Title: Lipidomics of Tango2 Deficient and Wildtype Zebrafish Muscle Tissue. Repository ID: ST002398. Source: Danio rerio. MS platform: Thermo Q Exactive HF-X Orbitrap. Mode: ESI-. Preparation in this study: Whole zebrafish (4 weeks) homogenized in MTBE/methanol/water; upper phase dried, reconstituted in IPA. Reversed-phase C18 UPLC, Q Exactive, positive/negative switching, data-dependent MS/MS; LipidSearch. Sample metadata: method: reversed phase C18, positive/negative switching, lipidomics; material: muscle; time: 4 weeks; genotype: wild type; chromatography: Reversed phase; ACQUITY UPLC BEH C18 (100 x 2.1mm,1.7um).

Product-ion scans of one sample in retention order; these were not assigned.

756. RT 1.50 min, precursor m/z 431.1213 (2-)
#m/z, интенсивность
57.0084, 3.03
57.0337, 3.49
60.5824, 3.70
78.9580, 17.33
87.0074, 5.93
113.0606, 3.52
115.0551, 3.55
143.0497, 4.60
149.0008, 3.82
163.0166, 5.69
171.0564, 5.23
173.0579, 46.36
188.1189, 3.74
197.0220, 3.88
199.0373, 69.53
211.0678, 4.70
218.4618, 9.22
231.0098, 8.29
231.0750, 100.00
232.1082, 3.93
350.9898, 4.11
355.1693, 5.63
370.9934, 3.35
385.1838, 5.11
390.9943, 6.15
403.1904, 6.19
406.5154, 3.42
411.0093, 13.84

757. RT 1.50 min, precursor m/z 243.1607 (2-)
#m/z, интенсивность
85.0648, 2.30
110.0239, 1.97
139.1123, 4.15
181.1595, 62.65
197.9529, 3.02
202.9922, 2.60
218.4383, 3.81
222.9990, 3.07
225.1497, 23.80
226.1521, 2.01
243.1601, 100.00

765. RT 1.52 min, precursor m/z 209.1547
#m/z, интенсивность
78.9579, 0.82
92.9949, 1.48
124.0063, 0.73
140.9949, 0.64
142.9923, 0.84
161.0019, 0.62
165.0555, 0.62
165.1642, 0.77
176.8586, 0.87
177.8599, 0.77
180.9899, 0.67
183.1753, 3.77
188.9975, 1.68
209.1547, 100.00

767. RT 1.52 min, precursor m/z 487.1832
#m/z, интенсивность
73.0398, 64.84
85.0398, 6.52
87.0077, 3.80
96.9594, 3.23
114.8911, 3.05
173.0579, 13.76
217.2487, 6.28
217.2742, 18.65
219.0426, 3.75
259.1068, 100.00
301.7004, 3.33
329.0027, 3.27
487.1841, 62.26

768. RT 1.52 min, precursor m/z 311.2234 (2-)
#m/z, интенсивность
73.0284, 5.47
183.0121, 27.02
184.0197, 5.38
197.0277, 31.95
198.0352, 21.18
217.9765, 9.79
230.0255, 4.48
267.2353, 4.49
269.2133, 4.40
290.9821, 9.95
293.2127, 18.69
311.2223, 100.00

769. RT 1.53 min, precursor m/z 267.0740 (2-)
#m/z, интенсивность
96.9592, 8.85
98.9551, 40.89
98.9632, 7.61
135.0305, 100.00
267.0746, 44.46

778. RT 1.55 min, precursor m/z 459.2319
#m/z, интенсивность
60.9160, 2.84
78.9581, 4.73
191.1075, 34.01
245.0911, 90.23
253.0641, 6.07
459.2316, 100.00

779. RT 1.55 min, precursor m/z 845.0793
#m/z, интенсивность
112.9852, 37.43
200.0859, 33.18
446.8789, 32.01
466.3900, 36.60
563.4760, 30.37
657.5032, 35.86
722.4476, 37.84
845.0773, 100.00

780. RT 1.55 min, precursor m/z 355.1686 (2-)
#m/z, интенсивность
59.0128, 4.03
59.5389, 1.62
60.7343, 3.55
60.7375, 1.67
73.0284, 2.25
78.9579, 7.98
84.9026, 1.75
87.0080, 4.69
119.4985, 1.63
126.1432, 1.65
140.5064, 1.41
142.1806, 1.83
143.5534, 1.84
146.0029, 1.46
149.0005, 28.10
173.9219, 1.66
181.5160, 1.59
199.8466, 1.60
205.1592, 14.20
212.9978, 1.82
215.9581, 11.41
215.9844, 5.03
246.1510, 4.06
247.1531, 15.47
291.1584, 1.76
293.2508, 3.98
295.2303, 2.11
301.7017, 3.00
309.2438, 1.91
314.9892, 5.71
319.2351, 2.15
334.9904, 3.32
337.2423, 5.44
355.1709, 100.00

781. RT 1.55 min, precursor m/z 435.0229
#m/z, интенсивность
96.9598, 0.51
118.0509, 0.52
206.0278, 0.50
215.9593, 5.06
327.0069, 2.33
347.0121, 2.06
367.0215, 0.61
395.0051, 1.01
415.0214, 2.46
435.0233, 100.00

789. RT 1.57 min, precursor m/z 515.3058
#m/z, интенсивность
57.0333, 1.03
60.9152, 2.21
60.9186, 1.75
96.9592, 11.93
97.0655, 1.07
515.3054, 100.00

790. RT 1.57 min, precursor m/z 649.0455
#m/z, интенсивность
84.0081, 1.31
117.9061, 1.25
213.0133, 2.21
219.1210, 6.21
220.1100, 1.19
262.8383, 1.43
297.9527, 1.27
347.0121, 1.96
367.0184, 2.18
435.0226, 20.48
535.4570, 1.40
580.0462, 2.45
629.0386, 3.20
649.0458, 100.00

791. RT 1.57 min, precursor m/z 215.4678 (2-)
#m/z, интенсивность
50.1880, 4.46
57.2738, 4.18
59.0128, 5.01
60.5604, 5.24
60.9205, 5.15
61.9874, 5.40
73.0288, 5.17
85.5210, 4.54
101.0594, 5.89
103.1604, 3.95
106.2137, 3.70
116.9957, 6.25
125.8726, 100.00
126.8802, 6.76
127.8696, 6.02
128.9956, 9.81
153.0919, 6.80
153.1275, 24.83
157.8620, 23.19
159.0424, 12.83
166.9926, 20.10
171.1022, 19.98
182.8601, 6.35
194.9872, 37.62
195.0074, 15.30
197.1185, 8.65
219.1120, 8.61
219.1434, 5.20

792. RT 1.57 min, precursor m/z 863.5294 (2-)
#m/z, интенсивность
213.0151, 9.11
215.0746, 100.00
301.6554, 10.85
387.0216, 9.59
435.0185, 22.34
474.0374, 7.12
650.0545, 13.91
682.0424, 7.68

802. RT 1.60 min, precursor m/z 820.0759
#m/z, интенсивность
60.9165, 49.68
197.1591, 21.58
213.0150, 23.74
321.1499, 21.84
454.8541, 19.86
601.4326, 22.47
701.9332, 33.84
751.8076, 22.33
820.0769, 100.00

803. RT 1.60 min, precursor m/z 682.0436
#m/z, интенсивность
128.0450, 4.05
143.0110, 18.10
213.0143, 39.58
229.0102, 5.28
239.0138, 3.61
403.0385, 4.42
408.1259, 3.63
453.0333, 100.00
501.9006, 4.14
650.0556, 9.61
682.0458, 44.63

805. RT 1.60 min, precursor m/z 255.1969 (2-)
#m/z, интенсивность
57.0335, 1.02
59.7302, 0.51
60.5924, 0.66
68.9947, 1.88
70.4932, 0.58
83.0490, 0.60
92.9946, 1.54
112.9848, 4.05
194.9870, 0.81
204.9893, 0.79
206.9874, 1.21
211.0969, 0.70
211.1706, 0.75
211.2066, 0.55
214.9930, 2.33
218.1701, 1.24
218.1964, 2.20
219.8453, 11.89
234.9994, 1.93
255.1969, 100.00

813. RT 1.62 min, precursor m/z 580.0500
#m/z, интенсивность
52.0600, 0.70
60.9158, 1.54
71.9507, 0.70
203.7631, 0.72
350.8958, 0.67
367.0348, 8.94
367.9453, 0.85
491.0460, 1.66
559.0347, 1.39
560.0450, 2.11
580.0500, 100.00

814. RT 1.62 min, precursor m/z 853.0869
#m/z, интенсивность
61.9873, 20.18
68.9943, 20.52
213.0131, 21.86
219.1122, 48.95
219.1397, 60.60
832.3675, 21.18
853.0855, 100.00

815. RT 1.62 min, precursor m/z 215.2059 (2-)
#m/z, интенсивность
54.4443, 4.42
59.5676, 5.18
60.5619, 6.20
71.6850, 4.22
72.1101, 3.61
73.3989, 4.28
94.3206, 4.46
96.9594, 4.24
101.0603, 8.65
116.9953, 7.40
125.8724, 100.00
126.8804, 5.08
127.0753, 4.51
127.8694, 7.42
128.9951, 12.93
138.5931, 3.91
142.1975, 4.49
147.0051, 5.64
152.6626, 4.52
153.1279, 21.79
157.8622, 25.49
159.0433, 8.92
166.9924, 25.44
167.0092, 8.16
171.1022, 16.13
171.1393, 6.78
182.8591, 19.78
187.7236, 4.27
194.9873, 46.63
195.0073, 13.24
197.1187, 10.21
219.1385, 16.50

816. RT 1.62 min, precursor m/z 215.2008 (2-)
#m/z, интенсивность
51.8142, 5.08
55.0179, 4.87
56.9655, 4.17
60.6660, 4.52
60.6691, 9.25
87.0076, 6.84
101.0596, 4.81
116.9944, 7.22
125.0968, 4.95
125.8724, 100.00
127.8694, 6.91
128.9951, 14.76
153.1277, 20.81
157.8625, 28.27
159.0418, 11.09
166.9927, 31.74
171.1014, 13.31
182.8571, 11.18
194.9877, 56.01
195.0063, 10.30
197.1180, 10.66
216.7269, 36.94

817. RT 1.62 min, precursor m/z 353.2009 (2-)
#m/z, интенсивность
57.0334, 1.48
57.6516, 1.41
60.6675, 3.29
61.3765, 1.40
73.0284, 2.58
79.9567, 2.32
85.0285, 1.76
86.2709, 1.32
96.9591, 37.23
97.3433, 1.41
102.9478, 1.56
122.9752, 3.50
169.4408, 1.59
174.2794, 1.29
183.6285, 1.53
216.7078, 5.10
216.7345, 7.45
220.2460, 1.42
226.3558, 1.50
246.1513, 6.75
312.9922, 3.20
324.4376, 1.43
332.9980, 2.60
335.2627, 3.34
353.2015, 100.00

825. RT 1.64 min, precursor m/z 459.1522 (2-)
#m/z, интенсивность
60.7975, 3.32
78.9579, 6.16
191.1076, 45.81
215.5079, 7.59
215.5341, 14.67
245.0909, 100.00
253.0632, 7.21
459.1519, 24.15

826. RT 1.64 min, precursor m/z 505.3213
#m/z, интенсивность
79.9562, 9.22
86.0770, 4.51
96.9592, 69.19
283.2293, 10.67
425.3672, 30.08
430.0604, 5.43
505.3241, 100.00

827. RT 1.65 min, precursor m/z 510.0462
#m/z, интенсивность
78.9581, 63.62
125.8726, 20.51
157.8615, 6.56
196.8868, 2.83
204.8316, 41.09
274.8741, 17.54
294.0527, 2.84
304.8856, 5.16
312.6760, 2.78
353.1505, 2.93
375.0226, 89.94
411.0012, 5.95
451.0309, 3.20
479.0273, 8.00
480.0326, 45.80
510.0442, 100.00

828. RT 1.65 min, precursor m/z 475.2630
#m/z, интенсивность
68.9925, 2.83
78.9581, 53.08
153.0196, 3.46
169.0202, 3.25
171.9195, 2.94
189.1293, 3.37
205.1600, 14.66
207.1026, 7.26
213.0143, 7.88
216.8808, 21.98
269.0954, 33.98
285.1266, 4.35
292.8235, 2.98
452.9341, 2.89
475.2679, 100.00

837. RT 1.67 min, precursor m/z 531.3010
#m/z, интенсивность
96.9592, 7.00
215.9923, 3.94
216.0186, 1.26
249.9706, 0.51
350.7254, 0.52
496.6816, 0.59
531.3008, 100.00

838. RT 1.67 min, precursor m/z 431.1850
#m/z, интенсивность
57.0084, 3.43
78.9580, 14.33
143.0495, 4.75
163.0159, 5.72
171.0567, 3.89
173.0580, 35.33
187.0982, 4.42
197.0227, 3.41
199.0375, 63.57
219.0130, 4.40
219.0385, 10.62
231.0109, 4.14
231.0751, 100.00
355.1697, 11.93
385.1816, 4.50
390.9875, 7.54
403.1902, 7.78
411.0044, 11.68
431.1880, 20.18

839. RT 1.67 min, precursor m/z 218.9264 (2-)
#m/z, интенсивность
60.7758, 20.36
70.0077, 8.96
83.5798, 7.72
89.0230, 8.04
108.9906, 7.91
128.8028, 8.80
132.9900, 16.80
133.0647, 7.71
160.8417, 20.26
170.9869, 36.11
174.9894, 90.40
175.0374, 20.86
178.9931, 44.56
190.9906, 35.92
198.9818, 39.26
199.0002, 44.31
199.0171, 10.89
215.6593, 100.00

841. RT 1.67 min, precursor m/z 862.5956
#m/z, интенсивность
60.9125, 68.10
60.9156, 32.42
213.0142, 100.00
380.1469, 32.27
435.0197, 35.83
701.8295, 34.00

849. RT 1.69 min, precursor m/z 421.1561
#m/z, интенсивность
80.9642, 100.00
215.9933, 8.85

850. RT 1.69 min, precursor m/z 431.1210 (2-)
#m/z, интенсивность
60.5655, 4.91
78.9583, 10.61
81.4831, 3.42
143.0489, 3.12
163.0157, 6.04
171.0561, 4.97
173.0577, 44.78
187.0975, 5.67
195.4999, 3.17
199.0373, 64.16
217.0449, 3.07
219.0237, 13.22
231.0752, 100.00
259.6400, 3.66
290.3378, 3.36
355.1695, 11.00
390.6068, 3.16
390.9935, 9.60
403.1891, 7.84
411.0051, 11.90
431.1267, 29.59

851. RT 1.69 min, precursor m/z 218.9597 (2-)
#m/z, интенсивность
52.4466, 9.42
58.9661, 9.30
60.7234, 21.72
89.0233, 11.53
92.3418, 9.52
127.8700, 16.16
129.8659, 19.41
132.9894, 14.65
135.0245, 9.50
142.9922, 10.08
160.8411, 30.34
170.9593, 9.11
170.9869, 29.25
174.9895, 94.68
175.0200, 9.13
175.0378, 28.36
178.9926, 43.35
190.9904, 31.51
192.4848, 8.58
198.9817, 32.83
199.0000, 41.57
201.8353, 12.40
206.9447, 9.28
216.0796, 100.00

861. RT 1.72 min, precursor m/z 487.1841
#m/z, интенсивность
73.0397, 61.38
85.0397, 6.38
173.0585, 9.10
217.2653, 22.85
259.1068, 100.00
293.3195, 3.22
314.8934, 3.44
369.8015, 3.23
426.9873, 3.30
487.1826, 62.70

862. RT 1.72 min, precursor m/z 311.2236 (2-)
#m/z, интенсивность
183.0118, 100.00
184.0190, 10.57
197.0272, 30.39
198.0354, 20.90
219.1221, 9.32
293.2138, 9.92
311.2191, 45.41

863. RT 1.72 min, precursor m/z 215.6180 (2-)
#m/z, интенсивность
125.8725, 100.00
126.8800, 5.27
127.8695, 5.28
128.9951, 3.20
153.1273, 3.95
157.8625, 23.69
159.0418, 3.76
166.9924, 8.87
170.8712, 3.88
171.1027, 3.54
182.8602, 4.25
194.9869, 13.10
195.0060, 4.50
197.1178, 3.75
219.1313, 5.05

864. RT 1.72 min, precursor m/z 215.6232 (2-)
#m/z, интенсивность
60.5624, 3.88
87.0077, 3.28
125.8724, 100.00
126.8801, 5.82
127.8695, 3.69
128.9949, 3.59
153.1285, 5.69
157.8625, 27.20
159.0420, 4.32
166.9920, 8.68
171.1024, 4.38
194.9871, 14.10
195.0054, 3.76
197.1181, 5.15
219.1035, 6.64
219.1292, 3.92

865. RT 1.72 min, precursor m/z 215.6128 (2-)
#m/z, интенсивность
60.5613, 3.05
101.0595, 4.12
125.8725, 100.00
126.8802, 6.54
127.8694, 4.14
128.9947, 3.25
153.1274, 5.55
157.8627, 26.66
159.0417, 3.85
166.9918, 6.17
170.8701, 4.19
171.1037, 4.29
194.9870, 13.13
195.0063, 4.28
197.1185, 4.35
219.1053, 8.95

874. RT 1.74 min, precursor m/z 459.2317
#m/z, интенсивность
60.9165, 2.19
78.9578, 3.14
191.1075, 39.38
245.0909, 47.12
253.0625, 2.33
459.2305, 100.00

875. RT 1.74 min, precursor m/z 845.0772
#m/z, интенсивность
121.9036, 20.68
219.0713, 100.00
298.7445, 26.93
754.1539, 28.05
845.0703, 60.01
